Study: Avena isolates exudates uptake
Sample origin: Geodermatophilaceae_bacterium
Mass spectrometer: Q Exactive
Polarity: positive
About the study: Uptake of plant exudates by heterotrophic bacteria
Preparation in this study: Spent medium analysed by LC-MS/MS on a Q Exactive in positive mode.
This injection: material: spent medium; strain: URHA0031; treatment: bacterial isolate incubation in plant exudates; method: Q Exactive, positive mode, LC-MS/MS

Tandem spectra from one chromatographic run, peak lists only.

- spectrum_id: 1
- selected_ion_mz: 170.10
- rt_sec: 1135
        mz        int
=====================
    72.045        499
    89.072        999
   114.961         52
   125.157         53
   170.097        525
//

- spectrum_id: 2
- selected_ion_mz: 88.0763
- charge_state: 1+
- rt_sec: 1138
        mz        int
=====================
    70.066        346
    72.045         58
    72.082        148
    88.076        999
//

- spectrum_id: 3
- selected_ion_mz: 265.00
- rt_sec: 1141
        mz        int
=====================
    85.017         54
    90.946         68
   156.874         69
   212.836        113
   223.977        427
   241.988        999
   256.004        246
//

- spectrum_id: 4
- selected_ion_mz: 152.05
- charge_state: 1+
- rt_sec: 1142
        mz        int
=====================
    53.082         29
    58.066        413
    59.010         25
    59.074        540
    79.002         35
   152.048        999
//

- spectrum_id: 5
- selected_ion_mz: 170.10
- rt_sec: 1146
        mz        int
=====================
    70.967         46
    72.045        512
    89.072        999
   170.097        502
//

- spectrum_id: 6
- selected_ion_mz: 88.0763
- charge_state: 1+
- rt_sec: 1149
        mz        int
=====================
    70.066        322
    72.045         60
    72.082        144
    88.077        999
//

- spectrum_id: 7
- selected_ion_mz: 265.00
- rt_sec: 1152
        mz        int
=====================
    52.948         36
    56.942         40
    70.006         41
   148.129         50
   166.118         46
   181.939         51
   194.858         48
   223.977        337
   241.988        999
   256.004        199
   265.003        689
//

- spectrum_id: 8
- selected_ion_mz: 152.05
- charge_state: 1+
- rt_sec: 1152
        mz        int
=====================
    58.066        419
    59.074        405
    72.891         34
   105.915         28
   152.048        999
//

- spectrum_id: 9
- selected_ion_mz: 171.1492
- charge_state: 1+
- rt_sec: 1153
        mz        int
=====================
    72.045        506
    83.086        112
    89.072        999
   171.150        631
//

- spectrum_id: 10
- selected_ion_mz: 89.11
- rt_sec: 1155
        mz        int
=====================
    70.066        371
    72.045        314
    72.082        999
//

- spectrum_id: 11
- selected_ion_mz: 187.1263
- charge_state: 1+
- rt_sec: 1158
        mz        int
=====================
    83.086        105
    88.022        999
   148.835         30
   187.127        258
//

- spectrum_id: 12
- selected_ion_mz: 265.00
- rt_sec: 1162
        mz        int
=====================
    59.959         48
    88.925         52
   223.978        578
   241.988        999
   256.004        254
//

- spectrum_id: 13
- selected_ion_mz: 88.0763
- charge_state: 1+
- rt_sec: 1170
        mz        int
=====================
    70.066        322
    72.045         61
    72.082        131
    88.077        999
//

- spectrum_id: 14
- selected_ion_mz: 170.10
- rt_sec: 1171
        mz        int
=====================
    72.045        519
    83.086         98
    89.072        999
   140.977         55
   170.097        509
//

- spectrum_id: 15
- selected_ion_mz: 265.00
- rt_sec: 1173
        mz        int
=====================
   114.034         53
   185.137         52
   223.978        554
   241.988        999
   256.003        243
   265.004        752
//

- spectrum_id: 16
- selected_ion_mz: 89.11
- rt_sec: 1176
        mz        int
=====================
    70.066        340
    72.045        293
    72.082        999
//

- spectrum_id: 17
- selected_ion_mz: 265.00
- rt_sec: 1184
        mz        int
=====================
   223.977        331
   241.988        999
   252.173         59
   256.004        351
//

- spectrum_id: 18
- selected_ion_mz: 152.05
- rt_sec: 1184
        mz        int
=====================
    58.066        389
    59.074        376
    67.899         30
   152.048        999
//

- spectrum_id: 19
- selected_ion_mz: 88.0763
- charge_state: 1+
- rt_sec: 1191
        mz        int
=====================
    70.066        350
    72.045         59
    72.082        140
    88.076        999
//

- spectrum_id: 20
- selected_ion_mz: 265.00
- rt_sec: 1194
        mz        int
=====================
   118.157         55
   211.835         47
   223.978        370
   241.988        999
   256.004        224
   265.004        790
//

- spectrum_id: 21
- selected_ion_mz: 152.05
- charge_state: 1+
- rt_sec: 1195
        mz        int
=====================
    58.066        334
    59.074        490
   107.086         36
   152.048        999
//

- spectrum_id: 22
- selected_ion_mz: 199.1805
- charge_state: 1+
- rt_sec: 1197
        mz        int
=====================
    69.071        158
    74.097        999
    83.086         39
   100.076        254
   111.117        105
   173.041         30
   175.986         37
   199.181        148
//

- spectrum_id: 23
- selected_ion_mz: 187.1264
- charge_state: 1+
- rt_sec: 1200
        mz        int
=====================
    83.086        158
    88.022        999
   187.127        187
//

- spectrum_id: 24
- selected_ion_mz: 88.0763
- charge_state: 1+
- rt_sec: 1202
        mz        int
=====================
    70.066        330
    72.045         58
    72.082        126
    88.077        999
//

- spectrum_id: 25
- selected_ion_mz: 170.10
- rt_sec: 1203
        mz        int
=====================
    72.045        603
    89.072        999
   103.847         54
   117.018         59
   170.097        500
//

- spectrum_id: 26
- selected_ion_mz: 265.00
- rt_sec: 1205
        mz        int
=====================
    53.036         42
   129.930         48
   159.985         42
   223.977        439
   241.988        999
   256.004        264
   265.004        775
//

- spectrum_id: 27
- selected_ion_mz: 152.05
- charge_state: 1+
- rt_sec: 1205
        mz        int
=====================
    58.066        359
    59.074        493
   120.944         31
   152.048        999
//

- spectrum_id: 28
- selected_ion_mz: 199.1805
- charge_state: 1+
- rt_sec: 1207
        mz        int
=====================
    69.071        188
    74.097        999
   100.076        301
   111.117        168
   199.181        174
//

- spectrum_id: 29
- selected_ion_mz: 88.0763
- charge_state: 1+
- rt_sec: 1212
        mz        int
=====================
    70.066        320
    72.045         55
    72.082        155
    88.077        999
//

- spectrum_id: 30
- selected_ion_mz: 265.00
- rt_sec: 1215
        mz        int
=====================
   116.141         52
   118.058         48
   223.977        305
   241.988        999
   256.004        285
//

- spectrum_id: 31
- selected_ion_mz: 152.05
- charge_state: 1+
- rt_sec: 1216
        mz        int
=====================
    58.066        358
    59.074        427
    59.744         23
    89.781         28
    99.499         29
   152.048        999
//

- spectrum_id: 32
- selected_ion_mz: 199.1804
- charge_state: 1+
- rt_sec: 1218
        mz        int
=====================
    69.071        114
    72.045         32
    74.097        999
   100.076        255
   111.117        111
   199.181        161
//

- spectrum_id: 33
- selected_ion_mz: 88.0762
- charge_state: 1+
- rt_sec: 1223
        mz        int
=====================
    70.066        324
    72.045         50
    72.082        128
    88.076        999
//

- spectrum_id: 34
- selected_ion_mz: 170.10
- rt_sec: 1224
        mz        int
=====================
    70.014         73
    72.045        629
    89.072        999
   148.902         76
   170.097        690
//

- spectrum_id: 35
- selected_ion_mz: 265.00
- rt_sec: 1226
        mz        int
=====================
    96.024         48
   203.824         42
   223.978        306
   241.988        999
   256.004        266
//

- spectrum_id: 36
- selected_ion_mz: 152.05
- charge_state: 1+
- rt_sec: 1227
        mz        int
=====================
    58.066        354
    59.074        438
    89.060         38
   152.048        999
//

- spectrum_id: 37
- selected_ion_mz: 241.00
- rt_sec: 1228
        mz        int
=====================
    72.048         62
    78.093         72
   112.852         65
   213.993        112
   223.978         92
   232.003        119
   241.004        999
//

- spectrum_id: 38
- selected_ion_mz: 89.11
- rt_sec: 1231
        mz        int
=====================
    70.066        414
    71.069         38
    72.045        343
    72.082        999
//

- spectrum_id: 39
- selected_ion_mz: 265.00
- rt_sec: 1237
        mz        int
=====================
    84.013         40
   223.977        350
   241.988        999
   256.004        107
//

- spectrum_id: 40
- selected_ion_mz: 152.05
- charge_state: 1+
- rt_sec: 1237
        mz        int
=====================
    58.066        454
    59.074        547
    89.060         34
   142.853         36
   152.048        999
//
